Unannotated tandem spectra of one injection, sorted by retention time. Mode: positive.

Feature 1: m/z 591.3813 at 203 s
87.0481 10
89.0634 69
90.0668 3
131.0750 7
133.0906 100
134.0942 7
175.1027 5
177.1186 27
178.1235 4
221.1451 5
267.1669 7
275.0991 5
301.1414 3
337.1163 4
346.1343 4

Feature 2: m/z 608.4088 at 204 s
87.0479 7
89.0639 59
90.0651 3
131.0749 3
133.0909 99
134.0949 7
177.1185 42
178.1228 3
221.1466 8
265.1746 6
267.1669 100
268.1705 13
365.1498 11
591.3809 18
592.3853 6
608.4117 7

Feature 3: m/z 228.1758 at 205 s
81.0736 21
91.0577 23
93.0734 26
95.0894 31
97.0682 36
105.0740 44
107.0893 44
109.0691 19
109.1054 100
119.0902 25
121.1052 19
123.0853 86
123.1207 19
125.1009 43
133.1061 48
135.0857 21
149.1380 30
151.1173 99

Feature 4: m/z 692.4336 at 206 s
87.0479 20
89.0636 59
99.0482 13
111.0477 19
125.0637 8
133.0912 100
155.0763 35
173.0877 11
175.1028 9
177.1183 35
199.1039 12
221.1447 8
261.1419 10
287.1582 10
305.1709 11
675.4053 51
676.4102 16
692.4340 16

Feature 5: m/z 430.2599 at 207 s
81.0743 6
84.0838 7
99.0484 9
102.0963 12
105.0373 10
115.0429 19
123.1221 20
159.0706 38
197.0191 7
203.0652 6
216.1313 100
217.1335 10
229.0842 6
247.0953 12
283.1343 13
301.1425 12
427.2778 6
430.2601 13

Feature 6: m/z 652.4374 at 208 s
87.0477 5
89.0635 51
131.0753 4
133.0908 100
134.0944 6
175.1030 4
177.1189 41
178.1234 4
221.1454 10
265.1755 5
309.2038 3
337.1173 96
338.1210 18
635.4103 24
636.4148 8
652.4371 15

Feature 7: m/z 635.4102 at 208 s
87.0466 5
89.0636 60
90.0668 4
131.0747 6
133.0909 100
134.0950 9
175.1041 5
177.1189 42
178.1232 4
221.1477 6
291.1308 3
321.1429 9
323.1570 4
337.1181 12
365.1507 5
635.4178 5

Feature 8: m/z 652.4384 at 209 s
89.0638 19
133.0911 30
177.1189 9
337.1180 100
338.1215 18
635.4113 6

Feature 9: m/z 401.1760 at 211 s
167.0761 23
211.1019 100
212.1068 8
217.0938 26
229.0999 17
231.0956 8
245.0785 18
247.1096 14
249.1033 10
263.0879 11
272.1607 58
315.0980 16
330.1236 15
337.1247 8
337.1703 7
355.1854 10
383.1801 17
399.2032 7

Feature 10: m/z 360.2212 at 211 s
87.0478 9
89.0627 19
105.0381 57
133.0899 8
161.0737 13
163.0338 8
163.0816 100
164.0852 9
196.0937 18
207.0617 26
218.1064 9
233.0771 15
240.1241 7
245.0806 9
251.0902 23
263.0929 13
277.1064 17
337.1822 22

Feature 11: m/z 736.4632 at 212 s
87.0490 15
89.0633 37
131.0753 13
133.0915 100
154.1283 66
155.0754 22
173.0879 11
177.1188 34
199.1044 12
221.1453 11
243.1313 10
375.1036 11
375.1433 17
545.2187 44
546.2288 21
719.4363 43
720.4418 16
736.4616 15

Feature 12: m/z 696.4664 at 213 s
87.0482 8
89.0636 54
90.0668 3
131.0751 6
133.0910 100
134.0945 8
175.1037 7
177.1185 43
178.1225 4
221.1478 9
265.1748 4
309.2027 3
511.2402 4
679.4393 21
680.4409 8
696.4647 17

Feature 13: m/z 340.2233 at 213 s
73.0323 22
89.0631 59
91.0610 8
102.0711 15
105.0384 96
124.0859 10
133.0731 9
133.0915 29
149.0650 19
162.0750 13
163.0811 100
164.0854 11
181.0569 12
245.0788 11
263.0903 9
267.1638 16
338.1224 18
338.1788 8

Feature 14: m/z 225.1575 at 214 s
91.0579 13
93.0738 14
95.0526 15
95.0895 18
97.0690 17
98.9807 24
99.0479 33
105.0391 15
105.0736 22
109.0687 15
121.1049 17
123.0848 25
135.0860 19
137.1020 14
149.1021 44
151.1182 13
192.1205 13
207.1466 100

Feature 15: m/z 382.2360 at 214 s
69.0371 7
87.0487 31
89.0628 25
99.0489 21
111.0527 12
122.0686 7
131.0766 7
133.0914 22
149.0658 12
150.0711 7
155.0751 8
177.1203 10
197.0233 8
225.1250 7
245.0780 10
248.1501 100
249.1258 9
249.1508 20

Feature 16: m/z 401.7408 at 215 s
87.0483 16
89.0643 21
133.0928 22
149.0661 17
163.0818 17
217.0932 13
251.0881 26
272.1611 100
277.1061 14
305.1698 16
331.1854 17
347.1815 14
349.2004 13
357.1865 12
379.1954 12
379.6996 19
391.2091 21
393.2256 23

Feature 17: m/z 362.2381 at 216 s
58.0475 7
73.0323 39
80.0590 7
87.0480 12
89.0643 100
102.0714 26
105.0379 92
107.0534 21
111.0782 7
124.0858 16
133.0912 57
137.0636 6
149.0638 7
159.0029 10
163.0818 88
177.0137 9
177.1195 15
268.1058 7

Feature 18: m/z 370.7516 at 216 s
58.0470 9
73.0320 15
80.0588 11
85.0309 10
87.0466 10
89.0635 100
95.0904 8
102.0720 14
107.0536 15
109.1068 10
133.0916 71
135.1220 16
151.0819 9
170.0672 47
177.1175 27
193.1664 11
281.1992 14
369.2104 12

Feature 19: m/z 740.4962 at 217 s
87.0489 8
89.0635 44
90.0676 3
131.0755 4
133.0912 100
134.0946 7
175.1030 6
177.1194 46
178.1216 5
221.1479 12
265.1752 6
268.1071 6
429.1708 7
498.2199 8
501.2257 5
723.4655 23
724.4734 6
740.4947 24

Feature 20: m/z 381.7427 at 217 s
89.0637 76
107.0534 73
133.0915 100
159.0010 21
163.0332 23
177.1211 27
183.0864 21
196.0921 20
207.0620 51
218.1066 20
233.0773 24
240.1230 30
251.0903 73
277.1066 37
321.1378 31
359.1969 57
359.7022 20
365.1604 26

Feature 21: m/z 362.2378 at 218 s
73.0320 6
89.0631 23
102.0727 7
105.0376 100
106.0418 8
107.0551 9
133.0939 8
151.0485 6
154.1274 5
163.0818 95
164.0864 14
167.0781 6
177.0133 6
181.0566 16
213.1136 5
215.0347 8
345.1954 24
362.2346 7

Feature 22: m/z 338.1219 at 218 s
95.0531 26
105.0381 27
107.0532 31
133.1075 28
141.0600 36
149.0645 23
155.0378 28
163.0831 23
169.0559 59
170.0635 100
181.0569 26
181.0922 26
226.0922 32
247.0186 24
267.1659 65
320.1989 24
321.2293 35
338.1206 88

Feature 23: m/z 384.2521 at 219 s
73.0327 32
80.0586 14
87.0486 18
89.0641 100
102.0716 29
105.0371 6
124.0858 14
133.0915 63
149.0645 12
156.1443 17
177.1210 23
183.1565 5
190.0609 6
205.1408 10
215.0336 6
365.2096 9
381.2340 7
382.2340 7

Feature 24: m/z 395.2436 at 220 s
73.0325 18
80.0584 11
87.0491 12
89.0639 100
90.0677 6
102.0726 12
105.0374 7
124.0864 9
131.0748 5
133.0911 70
144.0838 12
177.1192 27
186.0416 6
204.0473 7
221.1479 8
262.1658 20
393.1962 10
393.2415 10

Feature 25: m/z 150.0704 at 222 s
77.0434 23
95.0542 27
105.0402 100
106.0440 8

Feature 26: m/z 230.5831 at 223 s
77.0435 7
95.0542 11
105.0392 100
106.0425 10
149.0670 55
150.0703 8
160.9987 11
163.0362 5
179.0107 27
181.0470 3
197.0218 45
198.0242 4
215.0332 71
216.0370 6

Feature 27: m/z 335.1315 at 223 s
105.0390 84
106.0426 6
145.0244 8
149.0672 20
160.9990 9
163.0359 21
179.0105 21
181.0471 15
197.0219 36
207.0644 14
215.0332 58
216.0366 5
225.0756 10
230.0815 100
249.0561 7
267.0671 34
285.0786 52
286.0820 6

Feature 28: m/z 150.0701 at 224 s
77.0432 22
95.0539 31
105.0400 100
106.0435 8

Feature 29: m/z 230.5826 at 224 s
77.0428 9
95.0539 13
105.0390 100
106.0428 10
145.0236 3
149.0667 49
150.0707 6
160.9994 14
163.0357 6
179.0099 28
181.0470 4
197.0211 56
198.0248 5
215.0329 82
216.0365 7

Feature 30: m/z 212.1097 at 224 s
77.0432 7
95.0541 10
105.0389 100
106.0423 9
149.0667 52
150.0699 6

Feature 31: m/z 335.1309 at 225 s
105.0386 98
106.0422 7
145.0239 7
149.0667 23
160.9985 9
163.0355 21
179.0097 22
181.0465 17
197.0211 43
207.0636 14
215.0323 66
225.0748 11
230.0809 100
233.0446 5
249.0551 6
267.0665 35
285.0776 55
286.0803 6

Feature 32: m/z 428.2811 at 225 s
73.0328 21
80.0595 22
87.0483 17
89.0645 91
102.0719 28
105.0377 72
124.0854 35
133.0926 100
149.0662 18
177.1216 14
197.0192 16
219.1077 10
229.0555 31
230.0821 26
233.0867 28
267.0670 11
273.0824 26
285.0796 18

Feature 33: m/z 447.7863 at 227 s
89.0641 99
105.0387 33
124.0868 21
133.0907 100
135.0866 19
149.0691 44
177.1196 57
196.0929 28
197.0202 33
207.0618 21
215.0375 24
233.0882 92
234.0909 50
235.0939 66
251.0889 31
277.1092 20
285.0747 27
425.2401 22

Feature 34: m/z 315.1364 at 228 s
105.0384 36
149.0662 100
150.0701 10

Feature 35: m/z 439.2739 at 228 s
89.0642 8
105.0377 7
133.0925 10
149.0656 11
177.1189 4
215.0327 3
229.0847 8
231.1102 7
233.0889 100
233.1255 8
234.0869 4
239.0135 4
247.0967 15
267.1396 7
283.0377 5
285.1488 5
437.2707 9

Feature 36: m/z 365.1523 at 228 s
105.0378 25
121.0682 11
133.1066 12
149.0672 29
160.9975 12
181.0500 12
197.0185 18
205.0918 17
215.0327 38
243.1143 15
247.0961 13
251.1355 60
265.1522 15
267.0677 11
301.1173 12
349.2143 46
363.1971 25
365.1532 100

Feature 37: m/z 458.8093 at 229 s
80.0601 4
87.0483 4
89.0641 30
90.0661 3
102.0722 6
124.0867 6
133.0925 38
146.0999 3
149.0670 3
177.1198 10
233.0885 25
233.1259 5
247.1393 5
249.1579 7
251.1724 100
252.1752 9
457.2542 3

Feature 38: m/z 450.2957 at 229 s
73.0321 23
80.0589 18
87.0495 9
89.0645 100
102.0729 22
105.0391 9
117.0971 7
124.0864 18
133.0919 78
134.0955 6
149.0671 11
177.1190 18
215.0334 7
233.0886 9
247.0970 7
251.1710 21
267.0649 7
275.0966 6

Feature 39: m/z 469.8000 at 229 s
89.0642 99
102.0725 18
124.0861 10
133.0923 100
144.0835 22
166.0972 15
177.1196 58
178.1221 10
221.1516 10
233.0855 21
240.1222 13
251.0912 16
261.1214 17
263.1384 12
267.1334 10
277.1106 22
447.2552 18
467.2797 17

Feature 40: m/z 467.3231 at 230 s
89.0639 62
105.0374 16
133.0920 100
144.0837 14
155.1085 10
166.0995 14
177.1195 44
218.1105 10
233.0829 13
251.0926 23
261.1212 16
262.1394 13
275.0922 13
277.1103 16
447.2540 14
447.7559 10
465.2305 12
465.2778 15

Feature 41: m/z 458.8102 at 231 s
73.0338 7
89.0636 17
105.0377 6
133.0921 30
149.0654 8
177.1198 13
215.0316 8
232.0807 5
233.0887 100
234.0944 8
247.0989 8
247.1387 6
249.1554 25
251.1741 44
267.0664 6
285.0764 6
456.2792 6
457.2637 6

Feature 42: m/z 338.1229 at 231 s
105.0376 26
110.0641 11
121.0709 12
135.0821 14
137.0676 16
160.9969 10
161.0652 14
175.0843 11
179.0098 26
184.0865 11
197.0200 54
215.0324 100
216.0312 11
267.0670 23
285.0777 23
336.2001 19
336.2336 12
338.1254 28

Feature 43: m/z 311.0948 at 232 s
92.0540 22
108.0493 38
127.0556 4
141.0597 4
154.0678 11
155.0757 8
156.0183 41
156.0837 100
157.0866 6
173.0659 8
218.0326 8
230.0898 5
245.1144 12
311.0945 17

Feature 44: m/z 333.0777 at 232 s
105.0382 24
149.0662 100
150.0696 12
197.0206 3
215.0323 5
241.1082 4
333.0761 4

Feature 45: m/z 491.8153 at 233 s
87.0474 9
89.0639 83
124.0866 28
133.0925 100
144.0829 22
166.0975 10
177.1201 49
178.1267 12
215.0325 18
221.1507 16
233.0874 9
251.0903 13
267.0648 10
277.1103 10
285.0761 15
303.0403 11
311.0923 13
469.2708 11

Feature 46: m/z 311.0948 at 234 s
92.0540 22
108.0493 41
110.0648 4
127.0557 4
141.0593 3
154.0681 12
155.0760 9
156.0185 41
156.0837 100
157.0868 7
173.0657 8
218.0324 7
230.0903 5
245.1138 10
311.0946 16

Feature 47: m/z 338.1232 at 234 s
99.0504 9
105.0400 13
149.0668 10
161.0005 20
163.0352 23
179.0089 29
181.0484 9
197.0205 69
198.0261 9
215.0330 100
216.0361 9
233.0410 9
267.0646 24
285.0795 26
308.2112 15
311.0918 12
336.2024 39
338.1245 21

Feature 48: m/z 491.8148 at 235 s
73.0337 13
80.0585 13
87.0483 8
89.0643 100
102.0720 27
105.0387 9
124.0863 17
133.0920 85
177.1194 29
215.0328 11
233.0854 12
241.1442 15
267.0682 9
281.1477 12
285.0768 14
303.0404 10
475.1918 22
476.2049 9

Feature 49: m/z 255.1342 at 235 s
105.0388 69
106.0413 4
121.0337 13
149.0667 100
150.0694 5
155.1149 4

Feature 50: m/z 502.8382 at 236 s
73.0314 10
87.0487 15
89.0647 76
102.0725 13
133.0920 100
177.1209 34
215.0306 15
221.1486 17
233.0890 25
267.0686 11
277.1147 23
285.0760 15
291.1723 11
295.0632 19
313.0732 13
314.1465 9
500.2884 17
501.2928 11

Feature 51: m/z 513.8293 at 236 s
73.0328 15
80.0598 10
89.0644 76
95.0905 8
102.0742 26
124.0883 18
126.0293 10
133.0918 100
135.1225 12
144.0829 9
166.0965 11
175.1548 9
177.1208 54
211.1789 16
233.0867 16
285.0753 14
305.1499 13
511.3119 8

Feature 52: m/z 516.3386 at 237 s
73.0319 11
80.0571 16
87.0482 12
89.0645 92
102.0722 27
124.0871 10
133.0916 100
134.0955 9
135.1237 12
146.1012 11
155.1049 8
175.1570 10
177.1202 23
211.1775 16
305.1479 26
307.1675 10
513.2999 11
513.7989 10

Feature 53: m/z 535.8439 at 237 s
80.0584 7
87.0484 7
89.0637 72
102.0731 11
124.0868 14
133.0920 100
144.0838 29
146.0999 7
155.1063 12
166.0992 17
175.1039 8
177.1204 67
188.1098 8
221.1487 19
233.0847 6
240.1196 6
251.0900 7
277.1092 9

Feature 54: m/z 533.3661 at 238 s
89.0642 76
90.0675 9
102.0746 10
124.0871 14
131.0747 6
133.0916 100
134.0973 6
144.0842 20
146.0999 7
166.0980 11
177.1202 44
188.1119 9
221.1493 15
233.0861 11
262.1412 7
265.1754 7
305.1530 9
513.3093 8

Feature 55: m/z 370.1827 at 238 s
107.0541 20
121.0705 100
154.0330 11
158.0679 8
169.0581 33
186.0626 25
202.1317 16
216.0768 24
217.0837 10
218.0907 26
230.0914 10
231.0978 14
232.1076 16
306.1269 32
317.1050 10
323.1288 12
338.1540 64
339.1589 12

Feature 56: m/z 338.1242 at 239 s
105.0387 46
107.0553 29
109.0697 33
121.0711 67
163.0819 42
179.0128 30
197.0197 51
200.0790 30
215.0323 81
216.0775 36
230.0911 24
275.0688 22
277.1136 24
285.0769 36
297.0574 28
306.1261 24
336.2002 42
338.1229 100

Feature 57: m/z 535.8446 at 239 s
73.0330 9
80.0582 13
87.0490 21
89.0640 99
102.0720 21
124.0870 20
133.0916 100
148.0112 7
155.1076 14
166.1002 6
177.1200 28
221.1528 7
233.0890 15
277.1045 7
325.1451 46
326.1423 12
337.1200 21
484.2709 7

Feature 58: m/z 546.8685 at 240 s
89.0641 21
102.0727 4
124.0867 4
133.0922 22
177.1199 10
233.0896 17
233.1276 3
337.1206 100
338.1230 20
339.1292 4

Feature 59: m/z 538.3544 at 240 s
73.0336 19
87.0482 14
89.0650 85
102.0717 31
124.0883 28
133.0918 100
155.1100 15
177.1187 26
233.0870 21
243.1033 18
247.0978 13
251.1758 12
261.1108 24
285.0764 11
325.1393 22
337.1192 22
535.3210 17
536.3159 18

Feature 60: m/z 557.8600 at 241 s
87.0491 23
89.0639 83
102.0727 18
124.0879 10
133.0924 100
134.0972 11
144.0852 35
149.0647 24
155.1069 14
166.0981 21
177.1205 55
221.1499 13
247.0973 19
259.0956 21
277.1084 22
337.1204 20
349.2113 10
555.2268 11

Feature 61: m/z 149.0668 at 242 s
77.0430 23
95.0540 31
105.0400 100
106.0426 7
149.0670 13

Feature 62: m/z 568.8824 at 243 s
87.0503 15
89.0639 79
102.0724 22
105.0386 10
124.0857 11
133.0919 100
144.0839 20
149.0666 11
155.1064 14
177.1208 44
184.0817 43
199.1336 9
285.0818 8
289.1165 19
337.1196 9
566.3338 19
566.8437 9
567.3331 15

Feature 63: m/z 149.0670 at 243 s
77.0436 26
95.0539 41
96.0576 4
105.0409 100
106.0434 11
149.0674 16

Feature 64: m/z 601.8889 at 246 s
73.0326 10
80.0598 17
87.0476 8
89.0648 72
102.0729 23
111.0787 10
124.0880 33
133.0924 100
142.0980 7
144.0851 12
149.0656 9
155.1047 11
177.1195 36
289.1162 17
289.1574 12
337.1187 14
365.1563 9
407.0763 25

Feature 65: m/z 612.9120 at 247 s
87.0477 17
89.0646 56
102.0724 10
107.0542 13
124.0869 29
133.0919 100
144.0830 10
146.1000 9
149.0683 8
155.1069 16
166.0978 10
177.1202 60
199.1298 8
221.1480 11
283.1840 17
337.1204 24
610.3656 13
611.3575 13

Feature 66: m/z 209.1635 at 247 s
77.0426 6
95.0544 10
105.0392 100
149.0665 44

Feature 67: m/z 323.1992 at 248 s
81.0741 4
105.0393 7
107.0897 4
109.0708 4
112.0818 12
120.0887 5
123.0876 7
163.1232 4
197.0206 8
215.0307 12
221.1292 7
249.1560 35
250.1608 7
305.1832 7
306.2261 5
307.2147 8
321.1831 15
323.1985 100

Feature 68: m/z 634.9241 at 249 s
80.0586 9
87.0485 12
89.0647 57
102.0721 22
124.0866 15
133.0913 100
155.1063 18
166.0977 8
177.1199 42
181.0576 9
199.1379 8
221.1494 12
321.1843 8
323.1979 12
337.1205 11
557.2450 10
632.3837 14
633.3683 14

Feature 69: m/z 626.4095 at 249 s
89.0652 12
102.0730 4
124.0898 3
133.0916 17
151.0458 11
177.1204 6
184.0833 4
309.1791 3
337.1162 8
540.0300 3
541.0318 9
622.0461 4
623.0606 100
624.0630 27

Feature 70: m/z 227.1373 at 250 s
81.0726 9
91.0586 15
93.0733 20
95.0534 23
95.0899 24
105.0391 100
105.0744 12
106.0422 7
107.0518 7
107.0886 15
109.0683 6
109.1058 8
121.0701 7
131.0909 9
135.1232 15
145.1080 12
149.0660 70
163.1160 10

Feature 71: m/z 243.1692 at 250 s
79.0588 7
91.0590 13
93.0732 14
95.0535 8
105.0486 7
105.0762 25
107.0896 20
109.1065 9
121.1059 15
129.0771 7
131.0919 12
133.1072 100
134.1105 8
135.1220 12
139.1177 36
145.1091 14
173.1402 24
191.1506 8

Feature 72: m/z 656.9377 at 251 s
89.0639 11
102.0748 3
107.0534 4
124.0856 3
133.0917 24
149.0655 3
155.0767 3
177.1204 8
181.0569 100
182.0609 9
199.0683 8
221.1467 3
325.1083 4
337.1226 4
339.1256 4
343.1142 9
654.3954 4
655.4086 5

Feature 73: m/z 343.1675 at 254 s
105.0376 89
106.0414 5
117.0731 4
123.0862 5
130.0701 8
145.0706 16
147.1192 5
149.0652 10
155.1132 5
163.0816 100
164.0862 12
167.0757 8
181.0587 7
183.1010 6
184.0821 13
247.0946 10
269.1692 5
295.2159 4

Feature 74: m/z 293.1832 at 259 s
95.0896 8
105.0380 14
107.0892 11
119.0891 12
121.1048 13
125.0654 23
127.1147 10
133.0659 9
133.1068 11
147.0862 9
147.1228 10
179.0089 12
191.1099 9
197.0203 24
209.1253 23
215.0317 34
291.1676 18
293.1829 100

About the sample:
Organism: Homo sapiens
Mass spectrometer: maXis
Study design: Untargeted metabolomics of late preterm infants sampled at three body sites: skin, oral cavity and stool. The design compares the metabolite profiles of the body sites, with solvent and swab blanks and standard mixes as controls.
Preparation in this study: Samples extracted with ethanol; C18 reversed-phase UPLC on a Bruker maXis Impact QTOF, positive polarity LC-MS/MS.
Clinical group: healthy late preterm infant
Method: C18 RP-UPLC maXis Impact positive mode
Material: feces
MassIVE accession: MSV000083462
